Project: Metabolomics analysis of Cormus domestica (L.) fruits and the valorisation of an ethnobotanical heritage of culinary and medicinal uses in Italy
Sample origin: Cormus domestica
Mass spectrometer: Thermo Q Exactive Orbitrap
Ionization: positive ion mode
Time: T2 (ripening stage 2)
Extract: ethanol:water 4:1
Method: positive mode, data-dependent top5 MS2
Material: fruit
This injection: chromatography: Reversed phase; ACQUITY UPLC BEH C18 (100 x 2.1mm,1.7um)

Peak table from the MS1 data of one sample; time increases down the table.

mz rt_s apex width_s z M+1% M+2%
773.4436 599 3.0e6 3 1 30 -
79.2692 599 2.6e6 3 - - -
73.8281 599 2.0e6 3 - - -
74.4902 599 1.6e6 3 - - -
73.8269 599 1.5e6 3 - - -
737.4064 599 1.5e6 3 - - -
74.4889 599 1.3e6 3 - - -
377.1910 599 1.3e6 4 - - -
351.1807 599 7.6e5 4 - - -
445.2779 599 6.0e6 3 - - -
889.5486 599 5.1e6 3 1 47 -
467.2911 599 4.2e6 2 - - -
884.5931 599 3.7e6 3 1 50 -
409.2344 599 3.7e6 3 - - -
407.2875 599 3.3e6 2 - - -
823.5404 599 2.7e6 3 - - -
431.2477 599 1.9e6 3 - - -
423.7670 599 1.6e6 3 - - -
424.2237 599 1.6e6 4 - - -
468.2501 599 1.3e6 3 - - -
817.4700 599 1.1e6 3 - - -
465.2412 599 1.1e6 4 - - -
421.2162 599 1.0e6 4 - - -
497.8175 600 6.3e6 3 2 57 -
429.3005 600 4.5e6 3 2 51 -
451.3136 600 4.5e6 4 - - -
522.3082 600 3.7e6 3 2 66 -
473.3265 600 3.3e6 3 - - -
519.8305 600 2.9e6 3 - - -
293.2085 600 2.2e6 4 - - -
455.3516 600 1.8e6 5 - - -
298.2738 600 1.1e6 4 - - -
280.2633 600 9.1e5 3 - - -
320.2558 601 4.6e6 4 - - -
322.2715 601 2.6e6 5 - - -
373.1619 601 1.4e6 4 - - -
249.1824 601 1.3e6 3 - - -
467.3494 601 1.2e6 4 - - -
279.1929 601 1.1e6 3 - - -
481.3649 601 6.9e5 6 - - -
319.2242 602 3.6e6 3 1 19 -
297.2410 602 1.9e6 10 1 22 -
463.3390 602 1.1e6 14 - - -
283.2242 603 2.0e6 5 - - -
203.0421 603 6.5e5 11 - - -
203.0486 603 1.3e6 10 - - -
323.2190 603 1.2e6 3 - - -
274.2140 604 2.0e6 11 1 21 -
252.2319 604 1.1e6 9 - - -
499.3753 604 7.9e5 3 - - -
391.3179 605 4.2e6 3 1 24 -
353.2660 605 3.4e6 4 - - -
307.2241 605 1.9e6 8 1 21 -
493.3285 605 1.6e6 3 - - -
104.1068 605 8.4e5 4 - - -
445.3283 605 6.0e5 6 - - -
262.2139 606 2.0e6 3 - - -
240.2319 606 1.5e6 3 - - -
311.2191 606 9.3e5 8 - - -
269.2085 606 9.2e5 3 - - -
465.3337 606 6.2e5 3 - - -
483.3805 607 6.1e6 3 1 33 -
311.2942 607 2.7e6 3 - - -
419.3128 607 2.4e6 4 1 27 -
425.3773 607 9.9e5 3 - - -
321.2398 607 7.3e6 4 1 18 -
145.0494 607 5.3e6 18 - - -
293.2085 607 2.4e6 3 - - -
313.2735 607 2.1e6 3 - - -
299.2579 607 1.5e6 4 - - -
395.2765 607 1.0e6 5 - - -
172.9877 608 6.3e5 43 - - -
391.2451 609 1.5e6 2 - - -
358.3676 609 1.4e6 3 - - -
389.3022 609 1.2e6 7 1 24 -
401.3020 609 8.0e5 3 - - -
349.2346 609 7.3e5 12 - - -
331.2242 610 4.3e6 7 1 21 -
305.2107 610 2.4e6 3 - - -
497.3502 610 1.9e6 4 - - -
140.0680 610 1.6e6 20 - - -
517.3262 610 7.4e5 6 - - -
209.1143 610 7.2e5 45 - - -
465.3548 610 7.1e5 7 - - -
437.3409 611 4.0e6 3 1 31 -
409.3461 611 1.9e6 3 1 34 -
309.2411 611 1.5e6 7 - - -
355.1523 611 1.2e6 4 - - -
335.2917 611 1.1e6 4 - - -
327.2504 611 8.5e5 3 - - -
485.1121 611 8.1e5 3 - - -
490.3887 611 6.2e5 7 - - -
235.2053 611 9.2e5 5 - - -
379.2453 611 8.9e5 5 - - -
371.2764 611 7.1e5 5 - - -
323.2555 612 5.7e6 4 1 19 -
283.2630 612 2.6e6 4 - - -
141.9584 612 1.6e6 10 - - -
293.2471 612 9.2e5 6 - - -
307.2605 613 1.6e6 4 - - -
